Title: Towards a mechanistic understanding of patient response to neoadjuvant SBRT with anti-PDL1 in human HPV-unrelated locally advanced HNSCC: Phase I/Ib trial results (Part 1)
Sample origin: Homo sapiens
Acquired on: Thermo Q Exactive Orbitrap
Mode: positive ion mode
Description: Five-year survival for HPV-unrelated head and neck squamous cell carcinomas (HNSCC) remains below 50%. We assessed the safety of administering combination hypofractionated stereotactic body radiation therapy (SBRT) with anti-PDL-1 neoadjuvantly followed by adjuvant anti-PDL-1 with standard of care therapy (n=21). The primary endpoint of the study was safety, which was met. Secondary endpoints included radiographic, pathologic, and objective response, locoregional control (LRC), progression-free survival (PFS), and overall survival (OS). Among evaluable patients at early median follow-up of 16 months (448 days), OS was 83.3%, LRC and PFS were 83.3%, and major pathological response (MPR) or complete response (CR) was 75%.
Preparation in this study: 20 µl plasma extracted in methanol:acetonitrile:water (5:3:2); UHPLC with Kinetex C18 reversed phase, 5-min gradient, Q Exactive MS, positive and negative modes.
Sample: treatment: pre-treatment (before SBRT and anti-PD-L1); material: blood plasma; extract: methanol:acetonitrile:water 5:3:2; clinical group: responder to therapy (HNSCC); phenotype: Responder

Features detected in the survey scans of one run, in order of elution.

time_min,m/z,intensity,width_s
1.27,331.284,2.7e4,14
1.27,174.128,2.4e4,6
1.28,188.092,2.9e4,12
1.28,106.050,2.9e4,4
1.28,117.074,2.7e4,4
1.28,129.102,2.2e4,3
1.30,97.040,5.8e4,65
1.30,148.097,2.3e4,3
1.31,200.092,2.5e4,8
1.32,337.075,4.3e4,19
1.32,133.101,2.9e4,13
1.32,201.148,2.8e4,8
1.32,154.061,2.6e4,14
1.32,172.170,2.5e4,8
1.32,179.107,2.4e4,7
1.32,167.055,2.2e5,57
1.32,109.102,1.0e5,68
1.32,83.038,3.2e4,12
1.32,159.102,3.1e4,22
1.32,117.074,2.6e4,7
1.32,215.164,2.0e4,4
1.33,88.024,1.9e5,44
1.33,113.024,3.9e4,57
1.33,520.139,2.8e4,16
1.33,100.033,2.6e4,5
1.33,266.139,2.3e4,4
1.33,168.055,2.1e4,4
1.34,139.039,2.4e4,3
1.34,104.031,2.6e4,4
1.37,128.019,1.4e5,48
1.37,114.972,8.6e4,50
1.37,102.971,5.3e4,47
1.37,87.081,3.1e4,19
1.37,113.108,2.9e4,2
1.37,88.113,2.7e4,8
1.37,109.522,2.6e4,3
1.38,182.985,2.7e5,54
1.38,148.018,2.1e5,45
1.38,130.008,2.0e5,47
1.38,141.959,1.2e5,51
1.38,176.013,1.2e5,48
1.38,159.969,1.0e5,49
1.38,105.111,9.8e4,3
1.38,131.974,8.4e4,49
1.38,70.013,7.8e4,54
1.38,150.014,6.5e4,46
1.38,130.967,6.4e4,38
1.38,173.030,5.7e4,46
1.38,509.189,5.1e4,54
1.38,227.983,4.5e4,44
1.38,186.981,4.2e4,41
1.38,185.983,4.2e4,46
1.38,94.066,3.7e4,22
1.38,230.982,3.7e4,23
1.38,178.991,3.7e4,32
1.38,116.002,3.4e4,3
1.38,106.050,2.8e4,5
1.38,253.216,2.6e4,12
1.38,510.185,2.3e4,2
1.38,120.024,2.1e5,45
1.40,135.080,7.1e4,66
1.40,113.096,3.0e4,36
1.40,100.033,2.6e4,7
1.40,237.221,2.3e4,2
1.41,129.091,3.2e4,6
1.41,197.117,3.0e4,11
1.42,145.041,2.9e4,4
1.42,82.538,2.3e5,49
1.44,122.020,5.8e4,45
1.44,227.164,3.6e4,45
1.44,83.537,3.5e4,28
1.44,178.087,3.4e4,4
1.44,100.012,2.9e4,10
1.44,594.157,2.4e4,2
1.44,185.092,2.3e4,4
1.44,161.970,2.1e4,2
1.44,113.964,2.5e5,52
1.44,200.972,1.6e5,55
1.44,186.956,1.5e5,42
1.44,139.982,1.2e5,30
1.44,171.062,3.9e4,14
1.44,156.966,3.5e4,22
1.44,69.071,2.4e4,11
1.44,155.975,2.4e4,6
1.44,305.179,2.3e4,4
1.44,163.112,2.3e4,7
1.45,99.045,2.0e5,66
1.45,149.081,4.6e4,10
1.45,142.123,3.0e4,19
1.45,190.107,2.7e4,4
1.45,200.201,2.5e4,9
1.46,155.107,1.1e5,68
1.46,133.050,3.1e4,26
1.46,162.998,3.1e4,16
1.46,225.185,2.8e4,19
1.46,151.087,2.7e4,9
1.46,199.988,2.6e5,33
1.46,176.972,1.5e5,41
1.46,171.993,1.5e5,41
1.46,148.977,1.0e5,40
